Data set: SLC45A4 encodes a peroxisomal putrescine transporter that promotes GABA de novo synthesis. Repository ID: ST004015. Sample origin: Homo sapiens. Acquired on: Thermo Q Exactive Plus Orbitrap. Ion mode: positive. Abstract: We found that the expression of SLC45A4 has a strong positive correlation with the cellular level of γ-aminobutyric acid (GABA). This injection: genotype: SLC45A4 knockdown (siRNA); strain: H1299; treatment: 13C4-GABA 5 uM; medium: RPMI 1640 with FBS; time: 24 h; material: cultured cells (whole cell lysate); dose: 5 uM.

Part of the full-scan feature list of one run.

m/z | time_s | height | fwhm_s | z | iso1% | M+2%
444.056 | 194 | 3.9e4 | 16 | - | - | -
174.994 | 195 | 1.5e5 | 33 | - | - | -
336.052 | 195 | 6.7e4 | 15 | - | - | -
338.049 | 195 | 1.2e5 | 16 | - | - | -
259.103 | 195 | 4.0e4 | 10 | - | - | -
707.074 | 195 | 9.4e4 | 16 | - | - | -
186.971 | 195 | 6.8e4 | 27 | - | - | -
710.069 | 195 | 4.2e4 | 16 | - | - | -
342.044 | 196 | 4.7e4 | 14 | - | - | -
177.043 | 196 | 3.6e4 | 18 | - | - | -
340.047 | 196 | 1.2e5 | 12 | - | - | -
553.057 | 196 | 4.1e4 | 15 | - | - | -
179.040 | 196 | 3.5e4 | 17 | - | - | -
176.991 | 197 | 5.7e4 | 30 | - | - | -
719.056 | 197 | 1.8e5 | 16 | - | - | -
721.053 | 197 | 6.3e4 | 15 | - | - | -
446.053 | 197 | 4.6e4 | 13 | - | - | -
554.056 | 197 | 3.5e4 | 14 | - | - | -
716.059 | 198 | 6.1e4 | 15 | - | - | -
285.046 | 198 | 3.6e4 | 19 | - | - | -
712.066 | 199 | 8.5e4 | 17 | - | - | -
170.993 | 200 | 6.3e4 | 32 | - | - | -
188.968 | 200 | 4.5e4 | 32 | - | - | -
122.547 | 200 | 4.3e4 | 59 | - | - | -
172.991 | 201 | 4.4e4 | 33 | - | - | -
152.116 | 201 | 3.5e4 | 18 | - | - | -
201.011 | 201 | 3.4e4 | 25 | - | - | -
117.955 | 202 | 6.3e4 | 33 | - | - | -
198.004 | 202 | 5.9e4 | 31 | - | - | -
174.010 | 203 | 8.0e4 | 35 | - | - | -
158.096 | 206 | 4.2e4 | 171 | - | - | -
157.987 | 207 | 5.8e4 | 34 | - | - | -
172.955 | 207 | 5.2e4 | 35 | - | - | -
112.051 | 207 | 3.7e4 | 16 | - | - | -
152.983 | 208 | 1.9e5 | 33 | - | - | -
154.980 | 208 | 1.4e5 | 34 | - | - | -
184.030 | 208 | 9.9e4 | 35 | - | - | -
160.977 | 208 | 3.6e4 | 30 | - | - | -
115.958 | 210 | 2.0e5 | 35 | - | - | -
252.903 | 210 | 9.6e4 | 18 | - | - | -
215.983 | 210 | 3.5e4 | 33 | - | - | -
132.984 | 210 | 6.7e4 | 35 | - | - | -
143.003 | 210 | 4.4e4 | 42 | - | - | -
291.926 | 210 | 4.0e4 | 14 | - | - | -
170.957 | 210 | 2.6e5 | 35 | - | - | -
295.927 | 211 | 4.6e4 | 18 | - | - | -
289.929 | 212 | 8.1e4 | 18 | - | - | -
267.933 | 212 | 3.9e4 | 14 | - | - | -
307.902 | 212 | 4.7e4 | 18 | - | - | -
254.900 | 212 | 4.1e4 | 18 | - | - | -
269.930 | 212 | 3.8e4 | 20 | - | - | -
80.948 | 212 | 3.4e4 | 24 | - | - | -
293.930 | 213 | 1.1e5 | 20 | - | - | -
294.922 | 213 | 4.0e4 | 15 | - | - | -
268.881 | 213 | 9.5e4 | 16 | - | - | -
303.909 | 213 | 7.5e4 | 15 | - | - | -
287.932 | 213 | 5.2e4 | 17 | - | - | -
270.878 | 213 | 3.6e4 | 15 | - | - | -
274.951 | 213 | 1.4e5 | 19 | - | - | -
266.884 | 213 | 1.1e5 | 14 | - | - | -
305.907 | 213 | 1.0e5 | 18 | - | - | -
307.911 | 213 | 7.7e4 | 12 | - | - | -
200.962 | 213 | 7.1e4 | 22 | - | - | -
166.048 | 213 | 4.0e4 | 9 | - | - | -
155.106 | 213 | 3.5e4 | 52 | - | - | -
157.938 | 214 | 3.5e4 | 18 | - | - | -
276.948 | 214 | 1.1e5 | 16 | - | - | -
198.965 | 214 | 9.9e4 | 20 | - | - | -
291.933 | 214 | 9.8e4 | 17 | - | - | -
358.200 | 214 | 4.8e4 | 17 | - | - | -
310.862 | 214 | 8.4e4 | 15 | - | - | -
276.195 | 214 | 3.4e4 | 11 | - | - | -
309.907 | 215 | 6.7e4 | 12 | - | - | -
324.842 | 215 | 5.8e4 | 13 | - | - | -
124.039 | 215 | 3.6e4 | 16 | - | - | -
290.928 | 215 | 2.6e5 | 16 | - | - | -
250.906 | 215 | 8.5e4 | 18 | - | - | -
170.117 | 215 | 7.0e4 | 133 | - | - | -
312.859 | 215 | 6.2e4 | 14 | - | - | -
275.943 | 215 | 3.8e4 | 19 | - | - | -
328.836 | 215 | 3.7e4 | 12 | - | - | -
292.925 | 215 | 1.7e5 | 17 | - | - | -
308.865 | 216 | 5.8e4 | 15 | - | - | -
95.086 | 216 | 3.9e4 | 8 | - | - | -
211.096 | 216 | 7.5e4 | 116 | - | - | -
326.839 | 216 | 6.6e4 | 12 | - | - | -
229.199 | 216 | 5.1e4 | 51 | - | - | -
197.960 | 217 | 1.5e5 | 29 | - | - | -
273.946 | 217 | 1.3e5 | 21 | - | - | -
180.951 | 217 | 5.3e4 | 26 | - | - | -
185.117 | 217 | 3.4e4 | 30 | - | - | -
226.180 | 217 | 2.1e5 | 120 | 1 | 15 | -
408.895 | 217 | 4.8e4 | 16 | - | - | -
112.076 | 217 | 3.5e4 | 78 | - | - | -
173.916 | 217 | 1.4e5 | 23 | - | - | -
175.913 | 217 | 9.2e4 | 22 | - | - | -
150.027 | 217 | 7.9e4 | 265 | - | - | -
182.947 | 217 | 4.0e4 | 37 | - | - | -
216.939 | 218 | 1.3e5 | 23 | - | - | -
223.096 | 218 | 3.5e4 | 39 | - | - | -
214.942 | 218 | 2.0e5 | 22 | - | - | -
410.892 | 218 | 5.1e4 | 14 | - | - | -
298.995 | 218 | 2.8e5 | 32 | 1 | 17 | 39
231.874 | 219 | 4.3e4 | 13 | - | - | -
209.153 | 219 | 4.4e4 | 116 | - | - | -
199.957 | 220 | 5.2e4 | 28 | - | - | -
307.860 | 220 | 3.7e4 | 13 | - | - | -
238.987 | 220 | 5.8e4 | 29 | - | - | -
166.048 | 220 | 4.6e4 | 7 | - | - | -
233.871 | 220 | 3.4e4 | 18 | - | - | -
206.100 | 221 | 4.1e4 | 10 | - | - | -
273.167 | 221 | 7.0e4 | 40 | - | - | -
207.081 | 221 | 4.3e4 | 19 | - | - | -
401.206 | 222 | 6.9e4 | 28 | - | - | -
153.090 | 222 | 3.8e4 | 31 | - | - | -
159.092 | 222 | 1.8e5 | 11 | - | - | -
272.079 | 222 | 8.9e4 | 10 | - | - | -
444.379 | 222 | 6.4e4 | 29 | - | - | -
331.905 | 223 | 4.0e4 | 21 | - | - | -
303.065 | 223 | 3.4e4 | 9 | - | - | -
258.169 | 223 | 3.4e4 | 141 | - | - | -
140.037 | 224 | 1.0e5 | 9 | - | - | -
188.070 | 224 | 9.6e4 | 13 | - | - | -
412.070 | 224 | 7.2e4 | 11 | - | - | -
331.129 | 224 | 2.0e5 | 8 | 1 | 15 | -
295.058 | 225 | 1.8e5 | 9 | - | - | -
318.133 | 225 | 4.8e4 | 8 | - | - | -
419.275 | 225 | 1.2e5 | 28 | - | - | -
185.164 | 225 | 7.0e4 | 7 | - | - | -
367.237 | 225 | 4.3e4 | 127 | - | - | -
371.044 | 225 | 4.2e4 | 8 | - | - | -
258.982 | 226 | 6.6e4 | 19 | - | - | -
112.095 | 226 | 3.8e4 | 43 | - | - | -
256.985 | 227 | 1.4e5 | 19 | - | - | -
166.048 | 227 | 5.8e4 | 6 | - | - | -
419.315 | 229 | 6.8e4 | 54 | - | - | -
532.160 | 230 | 3.9e4 | 42 | - | - | -
300.974 | 230 | 5.3e4 | 21 | - | - | -
184.024 | 231 | 4.6e4 | 37 | - | - | -
272.962 | 231 | 6.6e4 | 15 | - | - | -
266.196 | 231 | 3.7e4 | 9 | - | - | -
99.056 | 231 | 3.6e4 | 43 | - | - | -
143.036 | 231 | 3.4e4 | 25 | - | - | -
167.055 | 231 | 1.3e5 | 45 | - | - | -
112.979 | 231 | 8.1e4 | 40 | - | - | -
301.983 | 231 | 4.9e4 | 35 | - | - | -
162.969 | 231 | 4.6e4 | 29 | - | - | -
189.018 | 232 | 6.2e4 | 38 | - | - | -
316.952 | 232 | 5.3e4 | 21 | - | - | -
158.996 | 233 | 1.5e5 | 41 | - | - | -
202.994 | 233 | 8.5e4 | 31 | - | - | -
185.045 | 233 | 7.1e4 | 39 | - | - | -
141.005 | 233 | 2.8e5 | 42 | 1 | 11 | -
121.084 | 233 | 3.4e4 | 12 | - | - | -
264.054 | 233 | 9.6e4 | 14 | - | - | -
157.974 | 233 | 8.9e4 | 28 | - | - | -
325.037 | 233 | 8.4e4 | 36 | - | - | -
284.011 | 233 | 4.9e4 | 32 | - | - | -
128.107 | 233 | 4.7e4 | 228 | - | - | -
87.092 | 234 | 6.8e4 | 164 | - | - | -
223.052 | 234 | 4.3e4 | 36 | - | - | -
355.949 | 234 | 4.2e4 | 18 | - | - | -
163.968 | 234 | 9.0e4 | 29 | - | - | -
125.025 | 234 | 7.2e4 | 42 | - | - | -
186.024 | 234 | 4.6e4 | 40 | - | - | -
116.986 | 234 | 4.2e4 | 44 | - | - | -
205.998 | 234 | 4.2e4 | 28 | - | - | -
214.974 | 234 | 4.1e4 | 18 | - | - | -
183.102 | 234 | 3.4e4 | 36 | - | - | -
176.996 | 235 | 3.6e4 | 25 | - | - | -
178.035 | 235 | 3.5e4 | 7 | - | - | -
207.081 | 235 | 4.5e4 | 7 | - | - | -
356.990 | 235 | 3.6e4 | 11 | - | - | -
240.986 | 235 | 3.5e4 | 20 | - | - | -
203.995 | 236 | 2.2e5 | 29 | - | - | -
159.970 | 236 | 3.4e4 | 22 | - | - | -
195.031 | 236 | 7.4e4 | 36 | - | - | -
97.992 | 236 | 7.2e4 | 39 | - | - | -
200.004 | 237 | 9.8e4 | 21 | - | - | -
223.008 | 237 | 9.0e4 | 24 | - | - | -
204.016 | 237 | 8.2e4 | 40 | - | - | -
283.016 | 237 | 5.0e4 | 37 | - | - | -
316.001 | 237 | 4.9e4 | 36 | - | - | -
201.026 | 237 | 2.2e5 | 42 | - | - | -
455.980 | 237 | 1.0e5 | 20 | - | - | -
233.157 | 237 | 5.2e4 | 8 | - | - | -
165.965 | 237 | 4.9e4 | 31 | - | - | -
424.024 | 237 | 4.6e4 | 26 | - | - | -
139.988 | 237 | 6.3e4 | 31 | - | - | -
342.034 | 237 | 4.6e4 | 37 | - | - | -
180.951 | 237 | 3.8e4 | 6 | - | - | -
289.103 | 237 | 3.4e4 | 4 | - | - | -
324.042 | 238 | 1.2e5 | 38 | - | - | -
247.004 | 238 | 6.0e4 | 44 | - | - | -
341.012 | 238 | 3.8e4 | 24 | - | - | -
165.001 | 238 | 3.7e4 | 17 | - | - | -
223.041 | 238 | 3.6e4 | 43 | - | - | -
158.972 | 238 | 4.4e4 | 29 | - | - | -
173.078 | 238 | 1.8e5 | 39 | - | - | -
104.993 | 238 | 1.8e5 | 27 | - | - | -
256.964 | 239 | 1.3e5 | 31 | - | - | -
175.001 | 239 | 9.1e4 | 28 | - | - | -
198.989 | 239 | 8.2e4 | 25 | - | - | -
240.003 | 239 | 8.2e4 | 22 | - | - | -
283.026 | 239 | 4.3e4 | 22 | - | - | -
242.052 | 239 | 2.5e5 | 41 | - | - | -
215.125 | 239 | 1.5e5 | 54 | - | - | -
199.135 | 239 | 1.4e5 | 13 | - | - | -
440.002 | 239 | 1.3e5 | 25 | - | - | -
207.078 | 239 | 1.1e5 | 35 | - | - | -
205.993 | 239 | 1.1e5 | 27 | - | - | -
364.016 | 239 | 1.0e5 | 21 | - | - | -
126.022 | 239 | 9.6e4 | 39 | - | - | -
300.024 | 239 | 6.4e4 | 39 | - | - | -
254.996 | 239 | 5.8e4 | 31 | - | - | -
196.004 | 239 | 4.5e4 | 21 | - | - | -
309.041 | 239 | 4.3e4 | 25 | - | - | -
343.010 | 239 | 4.2e4 | 33 | - | - | -
184.062 | 239 | 3.4e4 | 10 | - | - | -
103.062 | 239 | 1.6e5 | 19 | - | - | -
379.993 | 239 | 1.0e5 | 36 | - | - | -
245.042 | 239 | 6.4e4 | 39 | - | - | -
193.002 | 239 | 3.5e4 | 59 | - | - | -
297.007 | 240 | 1.6e5 | 26 | - | - | -
298.986 | 240 | 3.9e4 | 40 | - | - | -
80.989 | 240 | 3.4e4 | 39 | - | - | -
338.967 | 240 | 1.7e5 | 43 | - | - | -
340.996 | 240 | 1.6e5 | 28 | - | - | -
281.029 | 240 | 2.8e5 | 23 | - | - | -
208.990 | 240 | 2.3e5 | 26 | - | - | -
325.019 | 240 | 1.2e5 | 24 | - | - | -
358.012 | 240 | 6.6e4 | 32 | - | - | -
414.953 | 240 | 3.8e4 | 12 | - | - | -
274.273 | 240 | 3.5e4 | 89 | - | - | -
255.980 | 241 | 1.5e5 | 31 | - | - | -
265.051 | 241 | 5.9e4 | 21 | - | - | -
144.032 | 241 | 3.4e4 | 42 | - | - | -
299.970 | 241 | 1.3e5 | 37 | - | - | -
397.992 | 241 | 5.0e4 | 33 | - | - | -
168.052 | 241 | 1.1e5 | 43 | - | - | -
226.073 | 241 | 9.1e4 | 43 | - | - | -
341.991 | 241 | 6.7e4 | 25 | - | - | -
342.976 | 241 | 5.3e4 | 30 | - | - | -
207.081 | 241 | 4.7e4 | 5 | - | - | -
200.042 | 241 | 4.2e4 | 28 | - | - | -
166.048 | 242 | 4.9e4 | 8 | - | - | -
99.092 | 242 | 4.7e4 | 52 | - | - | -
382.014 | 242 | 3.5e4 | 27 | - | - | -
322.006 | 242 | 4.4e4 | 37 | - | - | -
186.043 | 243 | 1.0e5 | 41 | - | - | -
197.992 | 243 | 5.8e4 | 38 | - | - | -
282.030 | 243 | 4.0e4 | 24 | - | - | -
398.976 | 243 | 3.8e4 | 20 | - | - | -
496.956 | 247 | 3.5e4 | 33 | - | - | -
309.024 | 247 | 4.1e4 | 55 | - | - | -
480.979 | 248 | 3.4e4 | 34 | - | - | -
122.547 | 251 | 4.3e4 | 62 | - | - | -
313.333 | 251 | 1.2e5 | 39 | - | - | -
111.039 | 251 | 4.1e4 | 72 | - | - | -
86.061 | 254 | 6.6e4 | 241 | - | - | -
112.051 | 254 | 5.5e4 | 13 | - | - | -
244.092 | 255 | 1.0e5 | 9 | - | - | -
271.096 | 255 | 7.6e4 | 15 | - | - | -
87.100 | 255 | 3.6e4 | 14 | - | - | -
133.105 | 256 | 2.6e5 | 14 | - | - | -
140.107 | 256 | 4.4e4 | 111 | - | - | -
88.051 | 256 | 9.0e4 | 6 | - | - | -
255.119 | 256 | 6.6e4 | 14 | - | - | -
320.341 | 256 | 4.8e4 | 35 | - | - | -
293.078 | 258 | 4.5e4 | 13 | - | - | -
182.138 | 258 | 3.4e4 | 70 | - | - | -
365.135 | 259 | 7.6e4 | 48 | - | - | -
121.124 | 259 | 5.7e4 | 6 | - | - | -
444.379 | 260 | 3.4e4 | 15 | - | - | -
299.110 | 262 | 6.6e4 | 49 | - | - | -
252.180 | 264 | 5.6e4 | 120 | - | - | -
129.102 | 265 | 1.3e5 | 34 | - | - | -
183.078 | 265 | 3.5e4 | 30 | - | - | -
313.835 | 265 | 5.8e4 | 35 | - | - | -
337.104 | 266 | 8.0e4 | 71 | - | - | -
142.123 | 266 | 6.7e4 | 97 | - | - | -
102.128 | 267 | 1.6e5 | 138 | - | - | -
239.089 | 267 | 3.8e4 | 71 | - | - | -
182.165 | 267 | 3.6e4 | 57 | - | - | -
101.060 | 267 | 5.4e4 | 196 | - | - | -
208.039 | 267 | 5.0e4 | 23 | - | - | -
191.164 | 267 | 4.7e4 | 88 | - | - | -
180.159 | 267 | 4.5e4 | 228 | - | - | -
157.083 | 269 | 5.4e4 | 70 | - | - | -
283.975 | 269 | 4.0e4 | 21 | - | - | -
142.086 | 269 | 3.4e4 | 74 | - | - | -
151.035 | 269 | 6.4e4 | 20 | - | - | -
238.165 | 269 | 3.8e4 | 103 | - | - | -
261.109 | 269 | 2.2e5 | 76 | - | - | -
89.071 | 269 | 1.6e5 | 127 | - | - | -
207.989 | 269 | 5.7e4 | 12 | - | - | -
90.092 | 270 | 1.7e5 | 36 | - | - | -
322.186 | 270 | 8.0e4 | 77 | - | - | -
125.986 | 270 | 8.5e4 | 21 | - | - | -
306.263 | 270 | 4.0e4 | 122 | - | - | -
217.107 | 271 | 1.9e5 | 83 | - | - | -
249.206 | 271 | 3.5e4 | 39 | - | - | -
384.207 | 271 | 5.5e4 | 66 | - | - | -
353.000 | 272 | 8.4e4 | 14 | - | - | -
110.060 | 272 | 5.0e4 | 235 | - | - | -
284.099 | 272 | 8.0e4 | 13 | - | - | -
458.997 | 272 | 4.0e4 | 7 | - | - | -
195.011 | 273 | 5.0e4 | 8 | - | - | -
292.992 | 273 | 4.1e4 | 8 | - | - | -
252.144 | 273 | 3.7e4 | 150 | - | - | -
157.134 | 273 | 6.3e4 | 84 | - | - | -
128.057 | 273 | 6.0e4 | 9 | - | - | -
285.991 | 273 | 4.6e4 | 10 | - | - | -
252.015 | 273 | 9.3e4 | 7 | - | - | -
328.001 | 274 | 1.0e5 | 9 | - | - | -
383.011 | 274 | 6.0e4 | 6 | - | - | -
311.040 | 274 | 5.5e4 | 10 | - | - | -
398.988 | 274 | 4.7e4 | 6 | - | - | -
312.024 | 274 | 4.1e4 | 8 | - | - | -
353.050 | 274 | 3.8e4 | 7 | - | - | -
327.017 | 274 | 3.6e4 | 13 | - | - | -
236.038 | 274 | 7.5e4 | 8 | - | - | -
329.980 | 275 | 5.2e4 | 9 | - | - | -
369.028 | 275 | 4.1e4 | 12 | - | - | -
383.203 | 275 | 2.7e5 | 67 | - | - | -
371.007 | 275 | 3.8e4 | 12 | - | - | -
368.978 | 276 | 7.9e4 | 13 | - | - | -
101.079 | 277 | 5.3e4 | 91 | - | - | -
196.118 | 279 | 4.5e4 | 125 | - | - | -
89.035 | 280 | 7.6e4 | 13 | - | - | -
428.986 | 280 | 4.4e4 | 19 | - | - | -
125.071 | 280 | 8.3e4 | 156 | - | - | -
407.283 | 281 | 7.1e4 | 63 | - | - | -
270.154 | 281 | 3.6e4 | 10 | - | - | -
436.342 | 282 | 4.6e4 | 49 | - | - | -
230.070 | 284 | 3.7e4 | 20 | - | - | -
255.119 | 284 | 8.6e4 | 15 | - | - | -
293.078 | 284 | 4.3e4 | 18 | - | - | -
492.316 | 285 | 3.5e4 | 11 | - | - | -
271.096 | 285 | 1.2e5 | 18 | - | - | -
299.091 | 288 | 3.4e4 | 5 | - | - | -
184.133 | 288 | 4.0e4 | 142 | - | - | -
221.121 | 289 | 7.4e4 | 9 | - | - | -
242.100 | 289 | 5.7e4 | 8 | - | - | -
166.122 | 289 | 8.0e4 | 12 | - | - | -
186.112 | 289 | 4.8e4 | 225 | - | - | -
266.175 | 289 | 3.5e4 | 169 | - | - | -
156.102 | 291 | 5.4e4 | 135 | - | - | -
158.117 | 292 | 5.0e4 | 35 | - | - | -
232.169 | 292 | 5.3e4 | 125 | - | - | -
341.991 | 293 | 4.9e4 | 60 | - | - | -
172.097 | 295 | 6.7e4 | 229 | - | - | -
148.097 | 295 | 3.5e4 | 81 | - | - | -
183.149 | 295 | 3.7e4 | 101 | - | - | -
165.126 | 296 | 7.8e4 | 7 | - | - | -
416.373 | 297 | 3.7e4 | 70 | - | - | -
80.050 | 297 | 3.4e4 | 82 | - | - | -
196.154 | 298 | 9.5e4 | 40 | - | - | -
200.128 | 298 | 6.6e4 | 134 | - | - | -
248.026 | 298 | 4.0e4 | 15 | - | - | -
331.002 | 298 | 3.4e4 | 61 | - | - | -
133.032 | 298 | 1.3e5 | 17 | - | - | -
278.131 | 298 | 5.2e4 | 62 | - | - | -
112.095 | 298 | 3.4e4 | 82 | - | - | -
186.024 | 298 | 3.4e4 | 18 | - | - | -
218.138 | 299 | 2.0e5 | 13 | 1 | 13 | -
388.211 | 299 | 9.4e4 | 66 | 1 | 26 | -
102.038 | 299 | 3.7e4 | 17 | - | - | -
297.103 | 300 | 4.3e4 | 17 | - | - | -
111.056 | 300 | 3.7e4 | 147 | - | - | -
112.103 | 300 | 1.3e5 | 16 | - | - | -
284.185 | 300 | 1.2e5 | 73 | - | - | -
104.053 | 300 | 5.0e4 | 16 | - | - | -
211.012 | 300 | 4.3e4 | 39 | - | - | -
120.056 | 300 | 3.9e4 | 123 | - | - | -
157.102 | 301 | 2.9e5 | 17 | - | - | -
240.099 | 301 | 7.6e4 | 18 | - | - | -
143.081 | 301 | 3.6e4 | 104 | - | - | -
156.093 | 301 | 1.6e5 | 15 | - | - | -
256.076 | 301 | 8.4e4 | 17 | - | - | -
301.212 | 301 | 6.2e4 | 121 | - | - | -
148.042 | 302 | 5.1e4 | 17 | - | - | -
278.108 | 302 | 5.0e4 | 19 | - | - | -
152.054 | 302 | 6.0e4 | 15 | - | - | -
120.102 | 302 | 3.9e4 | 43 | - | - | -
188.092 | 302 | 3.9e4 | 143 | - | - | -
292.284 | 302 | 3.6e4 | 81 | - | - | -
159.112 | 302 | 2.1e5 | 19 | - | - | -
431.384 | 302 | 4.6e4 | 44 | - | - | -
110.088 | 303 | 1.3e5 | 18 | - | - | -
368.264 | 303 | 4.3e4 | 202 | - | - | -
329.005 | 303 | 1.0e5 | 120 | - | - | -
98.060 | 303 | 3.8e4 | 95 | - | - | -
160.104 | 304 | 1.5e5 | 17 | - | - | -
448.290 | 304 | 4.9e4 | 38 | - | - | -
181.133 | 304 | 3.5e4 | 125 | - | - | -
238.201 | 304 | 5.6e4 | 81 | - | - | -
358.200 | 304 | 4.0e4 | 50 | - | - | -
298.986 | 304 | 3.4e4 | 28 | - | - | -
270.279 | 304 | 3.4e4 | 122 | - | - | -
